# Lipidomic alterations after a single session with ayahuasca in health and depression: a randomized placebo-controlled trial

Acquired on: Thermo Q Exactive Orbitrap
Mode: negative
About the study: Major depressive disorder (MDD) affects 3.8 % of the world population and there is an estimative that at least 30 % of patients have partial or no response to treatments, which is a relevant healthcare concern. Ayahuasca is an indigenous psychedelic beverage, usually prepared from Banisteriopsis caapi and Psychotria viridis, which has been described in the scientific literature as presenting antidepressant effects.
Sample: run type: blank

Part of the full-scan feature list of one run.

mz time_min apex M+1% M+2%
183.1026 10.97 2.7e5 - -
159.9755 10.98 2.6e5 - -
255.9490 10.98 1.9e5 - -
141.0111 10.99 4.0e5 - -
925.8106 10.99 3.7e5 63 -
303.1814 10.99 2.8e5 - -
255.1240 10.99 2.8e5 - -
150.0018 10.99 2.2e5 - -
338.2397 11.00 3.2e5 - -
661.5260 11.00 2.7e5 - -
411.3481 11.00 2.6e5 - -
517.3011 11.00 2.5e5 - -
952.8282 11.01 3.9e5 59 -
186.1135 11.03 3.8e5 - -
227.1290 11.03 2.5e5 - -
275.0263 11.03 2.4e5 - -
372.8863 11.03 2.4e5 - -
689.6813 11.03 2.0e5 - -
323.2207 11.04 3.5e5 - -
287.1139 11.04 2.6e5 - -
789.7694 11.05 4.1e5 - -
361.2238 11.05 3.5e5 - -
833.7969 11.05 3.5e5 - -
237.9926 11.05 3.2e5 - -
299.1864 11.05 2.7e5 - -
125.0431 11.06 2.8e5 - -
341.2332 11.06 2.6e5 - -
915.5598 11.07 2.8e5 - -
456.9343 11.07 2.7e5 - -
270.2522 11.07 2.3e5 - -
351.2209 11.09 4.5e5 - -
358.9618 11.09 3.3e5 - -
248.0801 11.09 2.4e5 - -
405.2129 11.09 2.4e5 - -
651.2460 11.10 2.8e5 - -
775.6861 11.10 2.3e5 - -
301.0777 11.10 2.3e5 - -
172.1424 11.11 4.1e5 - -
544.2870 11.11 2.7e5 - -
391.1977 11.11 2.1e5 - -
889.5126 11.12 3.5e5 - -
362.9819 11.12 3.3e5 - -
834.5464 11.12 3.0e5 - -
878.5334 11.13 3.2e5 - -
202.9969 11.13 2.4e5 - -
1064.5757 11.13 2.4e5 - -
357.2286 11.13 2.1e5 - -
937.5959 11.14 3.8e5 - -
831.8166 11.14 3.4e5 - -
860.5690 11.14 3.4e5 - -
621.0013 11.14 3.2e5 - -
503.2862 11.14 3.2e5 - -
920.5709 11.14 3.0e5 - -
448.9967 11.14 2.9e5 - -
266.1515 11.14 2.6e5 - -
702.5965 11.16 4.3e5 - -
926.5787 11.16 3.5e5 - -
287.1502 11.16 3.4e5 - -
487.2905 11.16 3.4e5 - -
853.5350 11.16 3.1e5 - -
489.2707 11.16 2.7e5 - -
704.5702 11.17 2.1e5 - -
345.1919 11.18 3.3e5 - -
1057.5802 11.18 3.2e5 - -
447.2714 11.18 2.9e5 - -
140.9725 11.18 2.2e5 - -
925.5768 11.19 4.4e5 - -
747.5819 11.19 4.2e5 - -
1006.5834 11.19 4.2e5 - -
300.0809 11.19 3.6e5 - -
882.6244 11.19 3.5e5 - -
1008.5831 11.19 3.1e5 - -
951.5646 11.19 3.0e5 - -
963.5516 11.20 4.2e5 - -
479.4836 11.20 3.7e5 - -
1076.5933 11.20 3.7e5 - -
417.2497 11.20 3.2e5 - -
1075.5923 11.20 3.0e5 - -
283.1551 11.20 2.6e5 - -
375.2390 11.21 3.5e5 - -
1003.6070 11.21 3.5e5 - -
301.1293 11.21 3.3e5 - -
313.2385 11.21 2.8e5 - -
287.1867 11.21 2.5e5 - -
898.6108 11.23 4.0e5 - -
988.5690 11.23 3.8e5 - -
802.8102 11.23 3.7e5 - -
306.0265 11.23 2.6e5 - -
1113.5682 11.24 3.9e5 - -
151.0399 11.24 2.9e5 - -
977.9217 11.25 2.9e5 - -
469.0293 11.26 3.8e5 - -
377.9667 11.26 2.9e5 - -
473.2394 11.26 2.4e5 - -
273.0983 11.26 2.0e5 - -
871.5924 11.27 4.2e5 81 -
350.9478 11.27 3.8e5 - -
899.6146 11.27 3.4e5 - -
531.2829 11.27 3.1e5 - -
1111.5682 11.27 2.9e5 - -
192.1394 11.27 2.8e5 - -
520.9706 11.27 2.2e5 - -
523.2565 11.29 2.9e5 - -
333.1919 11.29 2.8e5 - -
360.9767 11.29 2.7e5 - -
209.9690 11.29 2.5e5 - -
516.9354 11.29 2.4e5 - -
158.1267 11.30 4.0e5 - -
302.9990 11.30 3.3e5 - -
155.1077 11.30 2.9e5 - -
519.1493 11.30 2.6e5 - -
229.1807 11.30 2.4e5 - -
362.9819 11.31 3.6e5 - -
373.2234 11.31 3.4e5 - -
1112.5706 11.31 3.1e5 - -
429.2495 11.32 3.4e5 - -
168.9141 11.33 4.0e5 - -
244.9974 11.33 3.2e5 - -
873.5871 11.35 4.2e5 - -
509.3540 11.35 3.7e5 - -
406.2886 11.35 3.2e5 - -
255.1604 11.35 2.7e5 - -
135.0451 11.35 2.7e5 - -
199.0528 11.35 2.6e5 - -
224.0234 11.35 2.4e5 - -
428.5808 11.35 2.3e5 - -
141.0618 11.35 1.9e5 - -
173.0819 11.36 3.9e5 - -
971.8320 11.36 3.4e5 - -
127.0400 11.36 3.3e5 - -
999.8631 11.36 3.2e5 91 -
409.4051 11.36 2.7e5 - -
301.0106 11.36 2.5e5 - -
379.1977 11.36 2.4e5 - -
419.2400 11.37 3.1e5 - -
495.4424 11.37 2.5e5 - -
507.5146 11.38 4.0e5 - -
358.9618 11.38 3.4e5 - -
351.2518 11.38 2.8e5 - -
886.9045 11.38 2.4e5 - -
668.6024 11.38 2.4e5 - -
358.9462 11.39 3.2e5 - -
297.0081 11.39 3.0e5 - -
253.1433 11.39 2.7e5 - -
202.0294 11.41 3.1e5 - -
194.9887 11.41 2.9e5 - -
451.2109 11.41 2.7e5 - -
319.1399 11.41 2.3e5 - -
457.2808 11.41 2.1e5 - -
217.0139 11.42 4.1e5 - -
519.2409 11.42 3.2e5 - -
451.4522 11.42 3.2e5 - -
700.6176 11.42 3.1e5 - -
204.0001 11.42 2.6e5 - -
382.3410 11.42 2.4e5 - -
491.2860 11.42 2.3e5 - -
174.9924 11.42 1.9e5 - -
663.3199 11.43 3.9e5 - -
619.3000 11.43 3.5e5 - -
125.0431 11.43 3.4e5 - -
377.2182 11.43 3.3e5 - -
287.0446 11.43 3.0e5 - -
401.1815 11.43 2.7e5 - -
341.1605 11.43 2.4e5 - -
670.2979 11.43 2.3e5 - -
243.0873 11.43 1.9e5 - -
521.5302 11.44 3.7e5 - -
198.9756 11.44 2.4e5 - -
489.2481 11.45 1.9e5 - -
216.9945 11.47 3.9e5 - -
141.0226 11.47 3.2e5 - -
141.0124 11.47 2.6e5 - -
241.0720 11.48 2.7e5 - -
535.5456 11.49 2.8e5 - -
927.9475 11.49 2.5e5 - -
433.2805 11.49 1.6e5 - -
418.2159 11.50 2.4e5 - -
202.9969 11.50 2.3e5 - -
203.0924 11.50 2.3e5 - -
347.2078 11.51 2.4e5 - -
283.2283 11.51 2.1e5 - -
585.3309 11.51 1.9e5 - -
537.4885 11.51 1.8e5 - -
847.6523 11.52 4.0e5 84 -
237.9927 11.54 2.2e5 - -
389.2897 11.54 1.9e5 - -
211.1340 11.55 4.0e5 - -
489.1913 11.55 3.2e5 - -
385.2235 11.55 2.7e5 - -
321.1113 11.55 2.6e5 - -
469.1576 11.55 2.4e5 - -
409.3321 11.55 2.2e5 - -
204.0001 11.56 2.8e5 - -
208.0156 11.56 2.7e5 - -
563.5771 11.56 2.6e5 - -
397.1618 11.56 2.6e5 - -
227.0537 11.56 2.4e5 - -
431.2653 11.56 2.2e5 - -
359.2441 11.56 1.9e5 - -
477.2331 11.57 2.5e5 - -
195.1027 11.57 2.2e5 - -
289.1658 11.58 4.5e5 - -
401.1814 11.58 3.7e5 - -
401.2544 11.58 2.8e5 - -
143.0349 11.58 2.6e5 - -
484.3123 11.58 2.0e5 - -
282.2522 11.60 2.7e5 - -
477.2704 11.60 2.6e5 - -
267.1237 11.60 2.5e5 - -
159.1026 11.60 1.8e5 - -
287.1138 11.61 3.4e5 - -
327.2177 11.61 2.8e5 - -
377.9668 11.61 2.0e5 - -
247.1187 11.61 1.9e5 - -
531.2823 11.62 3.7e5 - -
577.5929 11.62 3.6e5 - -
746.7844 11.62 3.6e5 - -
475.1747 11.62 3.5e5 - -
853.5905 11.62 3.3e5 - -
443.2285 11.62 3.0e5 - -
487.2547 11.62 2.9e5 - -
267.2332 11.62 2.4e5 - -
391.2339 11.62 2.0e5 - -
188.0353 11.63 4.0e5 - -
447.2711 11.63 3.3e5 - -
403.2700 11.63 3.1e5 - -
436.1824 11.63 2.9e5 - -
319.1399 11.63 2.6e5 - -
209.0672 11.63 2.4e5 - -
355.1761 11.64 3.8e5 - -
487.2904 11.64 3.8e5 - -
125.0971 11.64 2.7e5 - -
357.1557 11.64 2.6e5 - -
478.2294 11.64 2.4e5 - -
126.9050 11.64 2.4e5 - -
341.1373 11.64 2.3e5 - -
517.2650 11.64 2.1e5 - -
283.2282 11.66 2.9e5 - -
406.2887 11.66 2.7e5 - -
533.2963 11.66 2.3e5 - -
452.2138 11.66 2.0e5 - -
315.2540 11.67 3.1e5 - -
125.9948 11.67 2.9e5 - -
591.6082 11.67 2.9e5 - -
131.0713 11.67 2.3e5 - -
301.0110 11.67 2.0e5 - -
501.3068 11.68 4.1e5 - -
801.8425 11.68 3.2e5 - -
621.0012 11.68 3.1e5 - -
367.1528 11.68 3.1e5 - -
445.2078 11.68 2.9e5 - -
477.2337 11.68 2.6e5 - -
365.2361 11.68 2.5e5 - -
387.2392 11.68 2.4e5 - -
438.1981 11.68 2.3e5 - -
337.2055 11.68 2.3e5 - -
394.2706 11.68 2.3e5 - -
359.2438 11.68 2.1e5 - -
137.0608 11.69 2.7e5 - -
369.1279 11.69 2.7e5 - -
519.1491 11.69 2.3e5 - -
523.2561 11.69 2.2e5 - -
206.9945 11.70 3.6e5 - -
276.9588 11.70 3.5e5 - -
255.1603 11.70 3.4e5 - -
243.0874 11.70 2.2e5 - -
143.0349 11.70 2.0e5 - -
499.2914 11.70 1.7e5 - -
545.3332 11.72 2.5e5 - -
183.1026 11.73 3.9e5 - -
627.0185 11.73 2.6e5 - -
633.6555 11.73 2.1e5 - -
314.1686 11.73 1.9e5 - -
461.3124 11.73 1.9e5 - -
459.3271 11.74 4.0e5 - -
173.0042 11.74 2.8e5 - -
422.2061 11.74 2.7e5 - -
509.4208 11.74 2.2e5 - -
141.0112 11.75 3.2e5 - -
187.0099 11.75 3.1e5 - -
311.1499 11.75 3.0e5 - -
829.8742 11.75 2.6e5 - -
216.9920 11.76 3.7e5 - -
1163.8943 11.76 2.7e5 - -
321.1553 11.76 2.1e5 - -
261.1708 11.76 1.8e5 - -
489.2704 11.77 4.5e5 - -
469.0292 11.77 3.5e5 - -
365.2360 11.77 2.3e5 - -
358.9618 11.79 2.8e5 - -
385.2233 11.79 2.6e5 - -
489.1915 11.79 2.5e5 - -
382.3410 11.79 2.5e5 - -
431.1919 11.79 2.5e5 - -
273.0983 11.80 3.5e5 - -
311.2592 11.81 3.7e5 - -
487.2547 11.81 3.2e5 - -
135.0452 11.81 2.4e5 - -
459.2243 11.81 2.2e5 - -
283.1184 11.82 3.9e5 - -
199.1340 11.82 3.8e5 - -
409.3322 11.82 3.6e5 - -
536.2713 11.82 2.8e5 - -
464.0152 11.82 2.4e5 - -
306.0264 11.82 2.1e5 - -
413.2542 11.82 2.0e5 - -
178.1237 11.83 3.6e5 - -
392.1562 11.83 3.4e5 - -
144.1110 11.83 2.8e5 - -
241.0715 11.83 2.7e5 - -
214.1087 11.83 2.7e5 - -
335.1266 11.83 2.6e5 - -
547.3115 11.85 3.2e5 - -
329.1971 11.85 2.8e5 - -
423.4209 11.85 2.8e5 - -
479.3227 11.85 2.7e5 - -
457.9987 11.85 2.7e5 - -
467.3740 11.85 2.6e5 - -
150.0018 11.85 2.6e5 - -
394.2703 11.85 2.4e5 - -
297.1705 11.85 2.3e5 - -
325.2384 11.86 4.5e5 - -
333.1919 11.86 4.0e5 - -
436.1825 11.86 3.6e5 - -
475.2907 11.86 3.5e5 - -
341.1605 11.86 3.4e5 - -
353.1735 11.86 3.0e5 - -
127.0401 11.86 2.6e5 - -
126.9050 11.86 2.6e5 - -
243.0874 11.86 2.2e5 - -
425.3638 11.86 2.1e5 - -
257.2123 11.87 4.3e5 - -
197.9632 11.87 4.0e5 - -
257.1760 11.87 3.7e5 - -
514.3047 11.87 3.6e5 - -
217.0138 11.87 3.4e5 - -
689.5573 11.87 3.3e5 - -
501.2707 11.87 3.1e5 - -
253.1076 11.87 3.0e5 - -
213.0770 11.87 2.7e5 - -
315.2539 11.87 2.5e5 - -
313.2750 11.87 2.5e5 - -
331.2126 11.87 2.2e5 - -
317.1244 11.87 2.1e5 - -
668.6022 11.88 4.1e5 - -
271.1553 11.88 3.3e5 - -
351.2519 11.88 3.0e5 - -
110.9758 11.88 2.8e5 - -
439.3793 11.88 2.0e5 - -
303.1814 11.89 4.2e5 - -
495.4420 11.89 4.0e5 - -
213.1133 11.89 3.7e5 - -
409.4049 11.89 3.0e5 - -
437.1950 11.89 2.0e5 - -
301.1293 11.91 4.5e5 - -
229.1808 11.91 3.5e5 - -
340.2938 11.91 3.1e5 - -
552.2662 11.91 3.0e5 - -
371.2440 11.91 2.4e5 - -
192.1394 11.92 3.7e5 - -
282.2521 11.92 3.6e5 - -
389.2902 11.92 3.3e5 - -
751.5688 11.92 3.3e5 - -
281.1745 11.92 3.3e5 - -
431.2649 11.92 2.9e5 - -
319.1398 11.92 2.6e5 - -
351.2204 11.92 2.5e5 - -
366.9934 11.92 2.4e5 - -
471.2597 11.92 2.1e5 - -
343.1398 11.93 3.4e5 - -
200.1737 11.93 3.3e5 - -
369.2644 11.93 3.1e5 - -
452.2142 11.93 2.5e5 - -
168.0302 11.93 2.3e5 - -
533.2956 11.93 2.3e5 - -
469.1576 11.93 2.2e5 - -
270.2522 11.94 4.0e5 - -
319.1762 11.94 4.0e5 - -
508.2397 11.94 3.4e5 - -
209.0671 11.94 3.2e5 - -
818.5909 11.94 2.6e5 - -
491.2483 11.94 2.4e5 - -
352.2132 11.95 2.3e5 - -
373.2231 11.97 4.2e5 - -
429.2493 11.97 4.0e5 - -
487.2906 11.97 3.8e5 - -
478.2294 11.97 3.4e5 - -
234.9758 11.97 3.1e5 - -
470.2798 11.97 3.0e5 - -
297.1346 11.97 2.8e5 - -
515.3225 11.97 2.7e5 - -
397.2243 11.97 2.5e5 - -
418.2155 11.97 2.2e5 - -
531.3171 11.98 3.8e5 - -
371.2802 11.98 2.7e5 - -
371.1712 11.99 4.6e5 - -
494.2242 11.99 3.7e5 - -
669.2951 11.99 2.9e5 - -
469.0291 11.99 2.8e5 - -
321.1112 11.99 2.6e5 - -
